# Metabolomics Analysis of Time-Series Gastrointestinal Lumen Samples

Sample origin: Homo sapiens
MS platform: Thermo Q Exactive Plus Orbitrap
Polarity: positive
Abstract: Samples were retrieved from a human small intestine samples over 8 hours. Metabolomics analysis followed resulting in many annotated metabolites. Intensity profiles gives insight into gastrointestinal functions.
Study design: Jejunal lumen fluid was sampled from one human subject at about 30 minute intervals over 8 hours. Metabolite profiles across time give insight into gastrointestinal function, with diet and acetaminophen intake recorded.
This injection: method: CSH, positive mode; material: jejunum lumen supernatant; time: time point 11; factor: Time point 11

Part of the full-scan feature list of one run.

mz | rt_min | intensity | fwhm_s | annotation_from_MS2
294.1560 | 0.38 | 6.2e6 | 1 |
533.3280 | 0.38 | 5.5e6 | 2 |
138.0555 | 0.38 | 5.3e6 | 1 | C7H8NO2+
527.1606 | 0.38 | 4.6e6 | 2 |
132.0774 | 0.38 | 4.1e6 | 2 |
360.1517 | 0.38 | 4.0e6 | 2 |
570.3123 | 0.38 | 4.0e6 | 2 | C29H48NO8S+
271.0758 | 0.38 | 2.8e6 | 3 |
280.1403 | 0.38 | 2.1e6 | 1 |
147.0770 | 0.38 | 2.0e6 | 2 |
276.1454 | 0.38 | 1.9e6 | 1 |
166.0540 | 0.38 | 1.3e6 | 1 |
130.0505 | 0.38 | 1.1e6 | 1 |
498.2906 | 0.38 | 1.0e6 | 2 |
516.3012 | 0.38 | 1.0e6 | 2 |
328.1404 | 0.38 | 9.3e5 | 1 |
522.2049 | 0.38 | 9.1e5 | 2 |
279.1353 | 0.38 | 8.6e5 | 3 |
365.1070 | 0.39 | 1.1e7 | 2 |
182.0821 | 0.39 | 2.6e6 | 3 |
347.0964 | 0.39 | 2.1e6 | 2 |
293.0575 | 0.39 | 2.1e6 | 2 |
455.1181 | 0.39 | 1.3e6 | 2 |
203.0535 | 0.40 | 2.0e7 | 2 |
277.0908 | 0.40 | 1.1e7 | 2 | C9H18NaO8+
329.0858 | 0.40 | 4.6e6 | 2 | C12H18NaO9+
259.0802 | 0.40 | 1.6e6 | 2 |
245.0756 | 0.40 | 1.6e6 | 2 |
287.0752 | 0.40 | 1.5e6 | 2 |
392.1334 | 0.40 | 1.5e6 | 2 |
301.0909 | 0.40 | 1.3e6 | 2 |
468.2517 | 0.40 | 1.2e6 | 2 |
275.1115 | 0.40 | 1.1e6 | 2 |
383.1179 | 0.40 | 1.1e6 | 1 |
317.0858 | 0.40 | 1.1e6 | 2 |
393.1382 | 0.40 | 9.3e5 | 2 |
217.0691 | 0.40 | 8.9e5 | 2 |
205.0692 | 0.40 | 8.7e5 | 2 |
136.0488 | 0.40 | 4.5e6 | 2 |
291.0966 | 0.40 | 3.8e6 | 2 |
140.0688 | 0.40 | 2.5e6 | 1 |
160.1339 | 0.40 | 1.4e6 | 3 |
293.1622 | 0.40 | 1.4e6 | 2 |
160.0377 | 0.40 | 1.3e6 | 1 |
189.0744 | 0.40 | 9.7e5 | 2 |
231.0852 | 0.40 | 9.4e5 | 2 |
241.2047 | 0.40 | 8.9e5 | 1 |
132.1025 | 0.41 | 6.7e6 | 3 | C6H14NO2+
166.0870 | 0.41 | 5.3e6 | 4 | C9H12NO2+
220.1203 | 0.41 | 4.4e6 | 2 |
173.0793 | 0.41 | 3.7e6 | 2 |
229.1558 | 0.41 | 2.4e6 | 5 |
188.0715 | 0.41 | 2.3e6 | 5 |
217.1056 | 0.41 | 2.0e6 | 2 |
205.0981 | 0.41 | 1.6e6 | 5 |
130.1596 | 0.41 | 1.5e6 | 13 | C8H20N+
162.1132 | 0.41 | 1.4e6 | 2 |
307.0706 | 0.41 | 1.4e6 | 2 |
305.1623 | 0.41 | 1.4e6 | 2 |
230.1188 | 0.41 | 1.3e6 | 2 |
120.0814 | 0.41 | 1.2e6 | 5 |
194.1178 | 0.41 | 1.2e6 | 3 |
236.0731 | 0.41 | 1.2e6 | 2 |
176.0667 | 0.41 | 1.1e6 | 2 |
239.1501 | 0.41 | 1.1e6 | 4 |
213.1247 | 0.41 | 1.1e6 | 3 |
146.0931 | 0.41 | 1.0e6 | 2 |
196.0979 | 0.41 | 9.7e5 | 2 |
204.1030 | 0.41 | 9.2e5 | 1 |
152.0228 | 0.41 | 9.0e5 | 1 |
195.1237 | 0.42 | 2.0e6 | 3 |
124.0763 | 0.42 | 1.7e6 | 2 |
151.0973 | 0.42 | 1.4e6 | 3 |
533.3282 | 0.44 | 1.3e7 | 3 |
152.0713 | 0.44 | 4.6e6 | 3 | C8H10NO2+
570.3125 | 0.44 | 3.9e6 | 3 | C29H48NO8S+
498.2907 | 0.44 | 3.1e6 | 2 |
516.3015 | 0.44 | 2.4e6 | 2 |
480.2802 | 0.44 | 1.4e6 | 4 |
283.1530 | 0.44 | 1.1e6 | 2 |
462.2696 | 0.44 | 9.7e5 | 2 |
210.1111 | 0.44 | 9.0e5 | 3 |
130.1597 | 0.45 | 1.4e7 | 2 | C8H20N+
227.1764 | 0.45 | 1.2e7 | 2 | C12H23N2O2+
172.1339 | 0.45 | 2.6e6 | 3 | C9H18NO2+
453.3458 | 0.45 | 2.4e6 | 2 | C24H45N4O4+
198.1287 | 0.45 | 2.1e6 | 3 | C14H16N+
195.0886 | 0.45 | 1.3e6 | 3 |
539.3253 | 0.45 | 1.2e6 | 4 |
279.1717 | 0.45 | 9.8e5 | 3 |
308.1872 | 0.45 | 9.7e5 | 3 |
135.1022 | 0.45 | 9.7e5 | 4 |
563.3583 | 0.45 | 9.5e5 | 3 |
360.1932 | 0.45 | 9.4e5 | 3 |
239.1190 | 0.45 | 9.2e5 | 3 |
263.1403 | 0.46 | 2.9e6 | 3 |
245.1871 | 0.46 | 1.3e6 | 2 |
490.2659 | 0.46 | 8.9e5 | 3 |
468.2836 | 0.47 | 2.1e6 | 2 |
310.2027 | 0.47 | 1.1e6 | 2 |
517.3328 | 0.47 | 4.7e7 | 2 |
464.2849 | 0.47 | 4.2e7 | 2 |
482.2955 | 0.47 | 1.6e7 | 3 |
182.1911 | 0.47 | 1.2e6 | 2 |
212.1656 | 0.47 | 1.2e6 | 2 |
999.6061 | 0.48 | 3.4e6 | 2 |
489.3068 | 0.48 | 3.2e6 | 3 | C26H41N4O5+
545.3645 | 0.48 | 2.8e6 | 3 |
522.2884 | 0.48 | 2.1e6 | 3 |
200.1654 | 0.48 | 9.8e5 | 3 |
365.1511 | 0.48 | 8.9e5 | 2 |
500.3060 | 0.49 | 4.6e7 | 2 |
302.2339 | 0.49 | 4.6e6 | 2 |
180.1026 | 0.49 | 1.7e6 | 2 |
397.3079 | 0.49 | 8.7e5 | 3 |
432.3130 | 0.50 | 4.2e6 | 2 | C26H42NO4+
289.2497 | 0.50 | 3.9e6 | 2 |
414.3023 | 0.50 | 3.6e6 | 2 |
450.3233 | 0.50 | 2.4e6 | 2 |
207.1599 | 0.50 | 2.3e6 | 2 |
558.3482 | 0.50 | 9.9e5 | 2 |
226.1810 | 0.50 | 1.6e7 | 2 |
244.1918 | 0.50 | 9.6e6 | 2 | C13H26NO3+
575.3750 | 0.50 | 5.2e6 | 2 | C29H55N2O7S+
314.2338 | 0.50 | 2.3e6 | 2 |
965.6179 | 0.50 | 2.3e6 | 2 |
266.1738 | 0.50 | 1.5e6 | 2 |
402.2867 | 0.50 | 1.4e6 | 2 |
180.1754 | 0.50 | 9.7e5 | 2 |
540.3379 | 0.50 | 9.4e5 | 2 |
466.3181 | 0.51 | 1.4e8 | 2 |
448.3075 | 0.51 | 3.9e7 | 2 | C26H42NO5+
483.3447 | 0.51 | 3.6e7 | 2 | C26H47N2O6+
948.6566 | 0.51 | 3.2e7 | 2 |
430.2968 | 0.51 | 3.1e7 | 2 | C26H40NO4+
953.6118 | 0.51 | 2.3e7 | 2 | C52H86N2NaO12+
931.6297 | 0.51 | 1.7e7 | 2 | C52H87N2O12+
412.2862 | 0.51 | 1.4e7 | 2 | C26H38NO3+
511.3763 | 0.51 | 9.9e6 | 2 |
488.3001 | 0.51 | 6.3e6 | 2 | C26H43NNaO6+
242.1549 | 0.51 | 2.4e6 | 2 | C16H20NO+
510.3559 | 0.51 | 1.5e6 | 2 |
214.1808 | 0.51 | 1.1e6 | 3 |
384.2760 | 0.52 | 1.6e6 | 2 |
348.2758 | 0.52 | 1.4e6 | 2 |
130.1596 | 0.52 | 1.3e6 | 2 | C8H20N+
401.3390 | 0.52 | 1.2e6 | 4 |
381.3126 | 0.52 | 1.2e6 | 3 |
358.2602 | 0.52 | 6.5e6 | 2 |
377.2813 | 0.52 | 2.2e6 | 3 |
573.3272 | 0.52 | 1.4e6 | 1 |
376.3071 | 0.52 | 1.1e6 | 2 |
353.2313 | 0.52 | 9.1e5 | 2 |
328.2496 | 0.55 | 2.6e6 | 2 |
178.1234 | 0.55 | 1.5e6 | 2 | C11H16NO+
417.2741 | 0.55 | 1.0e6 | 2 |
340.2320 | 0.55 | 9.9e5 | 2 |
228.1968 | 0.55 | 7.7e6 | 3 | C13H26NO2+
395.2921 | 0.55 | 3.6e6 | 2 | C22H39N2O4+
273.2548 | 0.55 | 3.0e6 | 3 |
534.3483 | 0.55 | 2.2e6 | 2 | C27H52NO7S+
207.1423 | 0.55 | 2.0e6 | 2 | C10H23O2S+
250.1789 | 0.55 | 1.1e6 | 4 |
316.2496 | 0.55 | 9.8e5 | 2 |
466.3005 | 0.56 | 4.0e6 | 2 | C26H44NO4S+
501.3377 | 0.56 | 3.4e6 | 2 |
484.3110 | 0.56 | 1.6e6 | 2 |
401.2791 | 0.57 | 4.0e6 | 2 |
130.1596 | 0.58 | 1.3e6 | 7 | C8H20N+
361.2863 | 0.58 | 3.7e6 | 3 |
383.3282 | 0.59 | 6.2e6 | 2 | C22H43N2O3+
387.1816 | 0.59 | 5.3e6 | 2 |
404.2083 | 0.59 | 5.1e6 | 2 |
432.3124 | 0.60 | 2.5e8 | 2 | C26H42NO4+
414.3017 | 0.60 | 1.8e8 | 2 | C26H40NO3+
899.6396 | 0.60 | 6.3e7 | 2 | C52H87N2O10+
467.3497 | 0.60 | 4.6e7 | 2 | C26H47N2O5+
472.3050 | 0.60 | 2.5e7 | 2 |
379.2970 | 0.60 | 2.4e7 | 4 | C22H39N2O3+
495.3811 | 0.60 | 2.0e7 | 4 |
828.6133 | 0.60 | 5.2e6 | 2 |
494.3606 | 0.60 | 4.7e6 | 2 |
916.6665 | 0.60 | 2.1e6 | 1 |
339.2696 | 0.60 | 1.6e6 | 2 |
508.3764 | 0.60 | 1.1e6 | 1 |
359.3282 | 0.61 | 1.4e6 | 2 | C20H43N2O3+
342.2652 | 0.62 | 7.3e6 | 2 | CAR 12:1, C19H35NO4 [M+H]+
304.1767 | 0.62 | 1.3e6 | 2 |
453.3701 | 0.62 | 1.1e6 | 2 |
343.2968 | 0.63 | 3.2e6 | 2 | C19H39N2O3+
450.3230 | 0.63 | 2.7e8 | 2 | C26H44NO5+
921.6215 | 0.63 | 4.2e7 | 2 | C52H86N2NaO10+
899.6396 | 0.63 | 3.7e7 | 2 | C52H87N2O10+
381.3126 | 0.63 | 4.2e6 | 2 | C22H41N2O3+
937.5887 | 0.63 | 1.1e6 | 2 |
158.1545 | 0.65 | 1.4e7 | 2 |
426.3229 | 0.65 | 2.5e6 | 2 | cholic acid, C24H40O5 [M+NH4]+
484.3650 | 0.65 | 1.4e6 | 2 | C27H50NO6+
583.2573 | 0.65 | 1.2e6 | 2 |
512.3367 | 0.65 | 1.1e6 | 2 |
